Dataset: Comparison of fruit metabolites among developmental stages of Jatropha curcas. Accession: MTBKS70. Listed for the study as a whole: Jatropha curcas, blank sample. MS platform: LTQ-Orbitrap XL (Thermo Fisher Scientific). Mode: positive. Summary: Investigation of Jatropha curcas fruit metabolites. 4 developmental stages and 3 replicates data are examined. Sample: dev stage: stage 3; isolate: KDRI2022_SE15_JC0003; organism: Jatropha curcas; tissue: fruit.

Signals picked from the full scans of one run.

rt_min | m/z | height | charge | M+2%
14.67 | 301.092 | 4.7e4 | - | -
14.67 | 382.171 | 4.3e4 | - | -
14.67 | 1140.655 | 3.2e4 | - | -
14.67 | 149.060 | 3.2e4 | - | -
14.70 | 192.581 | 1.5e5 | - | -
14.70 | 211.060 | 4.5e4 | - | -
14.70 | 229.071 | 3.7e4 | - | -
14.70 | 501.160 | 3.7e4 | - | -
14.73 | 673.825 | 1.1e5 | 2 | -
14.73 | 674.076 | 9.5e4 | 2 | -
14.73 | 189.076 | 3.6e4 | - | -
14.73 | 121.086 | 3.4e4 | - | -
14.73 | 185.117 | 3.0e4 | - | -
14.76 | 195.123 | 3.2e5 | - | -
14.76 | 419.191 | 4.0e4 | - | -
14.79 | 127.039 | 1.8e5 | - | -
14.79 | 310.150 | 1.1e5 | - | -
14.79 | 131.070 | 4.3e4 | - | -
14.82 | 217.105 | 2.8e5 | - | -
14.82 | 212.149 | 1.9e5 | - | -
14.82 | 226.165 | 1.1e5 | - | -
14.82 | 233.079 | 7.5e4 | - | -
14.82 | 113.060 | 5.8e4 | - | -
14.82 | 159.065 | 3.1e4 | - | -
14.85 | 553.261 | 7.0e4 | - | -
14.85 | 235.174 | 4.4e4 | - | -
14.85 | 1159.330 | 4.4e4 | - | -
14.89 | 235.185 | 8.7e4 | - | -
14.89 | 235.176 | 8.1e4 | - | -
14.89 | 563.933 | 6.8e4 | - | -
14.89 | 243.170 | 5.3e4 | - | -
14.89 | 185.117 | 3.3e4 | - | -
14.92 | 102.013 | 8.9e4 | - | -
14.92 | 207.985 | 7.7e4 | - | -
14.92 | 558.585 | 3.2e4 | - | -
14.95 | 334.845 | 2.0e5 | 3 | -
14.95 | 384.115 | 4.0e4 | - | -
14.98 | 219.134 | 2.8e5 | - | -
14.98 | 138.055 | 6.4e4 | - | -
15.01 | 188.038 | 5.6e4 | - | -
15.01 | 258.206 | 3.8e4 | - | -
15.01 | 1147.757 | 3.2e4 | - | -
15.04 | 758.207 | 3.7e4 | - | -
15.04 | 411.454 | 3.0e4 | - | -
15.07 | 850.131 | 1.6e5 | 1 | -
15.07 | 227.103 | 4.9e4 | - | -
15.07 | 258.074 | 3.5e4 | - | -
15.10 | 290.081 | 1.6e5 | - | -
15.10 | 242.100 | 1.3e5 | - | -
15.10 | 246.145 | 9.6e4 | - | -
15.10 | 150.049 | 6.8e4 | - | -
15.10 | 368.097 | 6.4e4 | - | -
15.10 | 1146.754 | 4.6e4 | - | -
15.10 | 158.036 | 4.5e4 | - | -
15.10 | 145.086 | 4.4e4 | - | -
15.10 | 116.976 | 4.0e4 | - | -
15.10 | 265.176 | 3.9e4 | - | -
15.10 | 185.117 | 3.7e4 | - | -
15.10 | 456.542 | 3.2e4 | - | -
15.10 | 437.345 | 3.1e4 | - | -
15.17 | 279.134 | 4.3e4 | - | -
15.17 | 247.129 | 3.8e4 | - | -
15.20 | 837.119 | 6.1e4 | - | -
15.20 | 552.355 | 4.1e4 | - | -
15.23 | 260.160 | 6.2e4 | - | -
15.23 | 546.612 | 4.1e4 | - | -
15.23 | 223.108 | 4.0e4 | - | -
15.26 | 333.081 | 1.7e5 | - | -
15.26 | 206.531 | 1.3e5 | - | -
15.26 | 357.039 | 9.7e4 | - | -
15.26 | 444.071 | 7.7e4 | - | -
15.26 | 398.066 | 7.4e4 | - | -
15.26 | 171.029 | 7.3e4 | - | -
15.26 | 242.084 | 5.6e4 | - | -
15.26 | 417.097 | 5.5e4 | - | -
15.26 | 403.045 | 4.5e4 | - | -
15.26 | 235.169 | 4.5e4 | - | -
15.29 | 344.181 | 4.1e4 | - | -
15.32 | 485.092 | 2.0e5 | 1 | -
15.32 | 816.219 | 1.2e5 | 1 | -
15.32 | 637.140 | 1.0e5 | 1 | -
15.32 | 467.082 | 8.3e4 | - | -
15.32 | 269.211 | 6.5e4 | - | -
15.32 | 799.193 | 6.4e4 | 1 | -
15.32 | 281.149 | 5.3e4 | - | -
15.39 | 185.117 | 3.3e4 | - | -
15.45 | 233.150 | 1.1e5 | - | -
15.45 | 350.144 | 9.0e4 | - | -
15.45 | 171.065 | 6.6e4 | - | -
15.45 | 106.992 | 5.0e4 | - | -
15.45 | 158.000 | 3.7e4 | - | -
15.48 | 761.213 | 2.9e5 | 1 | 9
15.48 | 203.139 | 2.0e5 | - | -
15.48 | 743.203 | 9.3e4 | 1 | -
15.48 | 189.123 | 9.0e4 | - | -
15.48 | 778.240 | 6.6e4 | - | -
15.51 | 221.024 | 4.8e4 | - | -
15.51 | 263.071 | 4.0e4 | - | -
15.51 | 417.234 | 3.4e4 | - | -
15.51 | 262.050 | 3.2e4 | - | -
15.54 | 244.039 | 7.4e4 | - | -
15.54 | 333.648 | 3.4e4 | - | -
15.57 | 836.115 | 1.6e5 | - | -
15.57 | 235.175 | 6.5e4 | - | -
15.57 | 130.526 | 5.1e4 | - | -
15.57 | 235.187 | 5.0e4 | - | -
15.60 | 783.067 | 1.2e5 | 1 | -
15.60 | 499.072 | 6.5e4 | 1 | -
15.60 | 943.214 | 4.1e4 | - | -
15.64 | 850.131 | 2.0e5 | 1 | -
15.64 | 801.078 | 1.7e5 | 1 | -
15.64 | 481.061 | 4.7e4 | - | -
15.64 | 815.094 | 3.0e4 | - | -
15.67 | 174.128 | 4.8e4 | - | -
15.67 | 185.117 | 3.6e4 | - | -
15.70 | 235.169 | 4.9e4 | - | -
15.70 | 502.119 | 4.1e4 | - | -
15.73 | 315.071 | 1.9e5 | - | -
15.73 | 247.129 | 8.3e4 | - | -
15.73 | 235.176 | 8.1e4 | - | -
15.73 | 231.170 | 4.7e4 | - | -
15.73 | 158.000 | 3.8e4 | - | -
15.76 | 818.914 | 2.2e5 | - | -
15.76 | 162.070 | 6.4e4 | - | -
15.76 | 564.268 | 5.9e4 | 3 | -
15.76 | 548.932 | 5.4e4 | - | -
15.76 | 190.065 | 4.4e4 | - | -
15.79 | 261.144 | 1.2e5 | - | -
15.79 | 229.155 | 9.6e4 | - | -
15.79 | 375.187 | 4.0e4 | - | -
15.79 | 243.134 | 3.1e4 | - | -
15.82 | 294.637 | 1.2e5 | - | -
15.85 | 235.185 | 8.9e4 | - | -
15.88 | 289.070 | 3.5e5 | 1 | -
15.88 | 307.081 | 9.0e4 | - | -
15.88 | 271.060 | 5.1e4 | - | -
15.92 | 130.008 | 3.1e5 | - | -
15.95 | 761.213 | 1.6e5 | 1 | -
15.95 | 346.197 | 8.1e4 | - | -
15.95 | 743.203 | 6.1e4 | 1 | -
15.95 | 453.139 | 3.1e4 | - | -
15.98 | 415.448 | 5.5e4 | 2 | -
16.01 | 251.034 | 1.5e5 | - | -
16.01 | 819.916 | 4.1e4 | - | -
16.04 | 233.024 | 3.9e4 | - | -
16.04 | 1139.652 | 3.5e4 | - | -
16.07 | 448.181 | 8.2e4 | - | -
16.10 | 510.194 | 8.3e4 | 1 | -
16.10 | 548.597 | 4.8e4 | - | -
16.10 | 113.060 | 4.1e4 | - | -
16.13 | 179.013 | 1.1e5 | - | -
16.13 | 545.944 | 9.6e4 | - | -
16.13 | 145.086 | 4.0e4 | - | -
16.13 | 110.020 | 3.6e4 | - | -
16.17 | 467.082 | 1.2e5 | - | -
16.17 | 315.071 | 8.7e4 | - | -
16.17 | 120.024 | 6.5e4 | - | -
16.17 | 787.099 | 4.5e4 | - | -
16.17 | 570.325 | 4.0e4 | - | -
16.17 | 348.176 | 3.1e4 | - | -
16.20 | 261.131 | 1.4e5 | - | -
16.20 | 270.191 | 1.2e5 | - | -
16.20 | 445.266 | 6.8e4 | - | -
16.20 | 277.105 | 6.2e4 | - | -
16.20 | 822.136 | 5.1e4 | - | -
16.20 | 378.044 | 4.4e4 | - | -
16.20 | 235.187 | 4.3e4 | - | -
16.23 | 306.695 | 3.8e4 | - | -
16.23 | 235.076 | 3.1e4 | - | -
16.29 | 229.155 | 1.6e5 | 1 | -
16.29 | 297.040 | 5.5e4 | - | -
16.29 | 307.081 | 4.1e4 | - | -
16.29 | 318.118 | 4.0e4 | - | -
16.29 | 301.092 | 3.9e4 | - | -
16.29 | 563.832 | 3.6e4 | - | -
16.32 | 411.700 | 1.2e5 | 2 | -
16.32 | 231.170 | 9.0e4 | - | -
16.32 | 835.410 | 4.2e4 | - | -
16.35 | 130.008 | 3.3e5 | - | -
16.35 | 218.060 | 2.1e5 | - | -
16.35 | 201.008 | 8.9e4 | - | -
16.35 | 228.134 | 5.9e4 | - | -
16.38 | 741.203 | 5.4e4 | - | -
16.38 | 1053.461 | 5.3e4 | - | -
16.38 | 262.023 | 3.6e4 | - | -
16.38 | 816.219 | 3.4e4 | 1 | -
16.41 | 629.171 | 8.4e4 | 1 | -
16.41 | 1052.458 | 6.4e4 | 2 | -
16.41 | 611.161 | 6.1e4 | - | -
16.45 | 323.040 | 2.6e5 | 1 | -
16.45 | 555.056 | 2.0e5 | 1 | -
16.45 | 507.074 | 1.4e5 | 1 | -
16.45 | 282.537 | 1.3e5 | 2 | -
16.45 | 509.051 | 1.2e5 | 1 | -
16.45 | 986.205 | 8.8e4 | 1 | -
16.45 | 485.092 | 6.9e4 | - | -
16.45 | 253.118 | 6.7e4 | - | -
16.45 | 235.176 | 5.4e4 | - | -
16.45 | 290.523 | 4.8e4 | - | -
16.45 | 523.048 | 4.8e4 | - | -
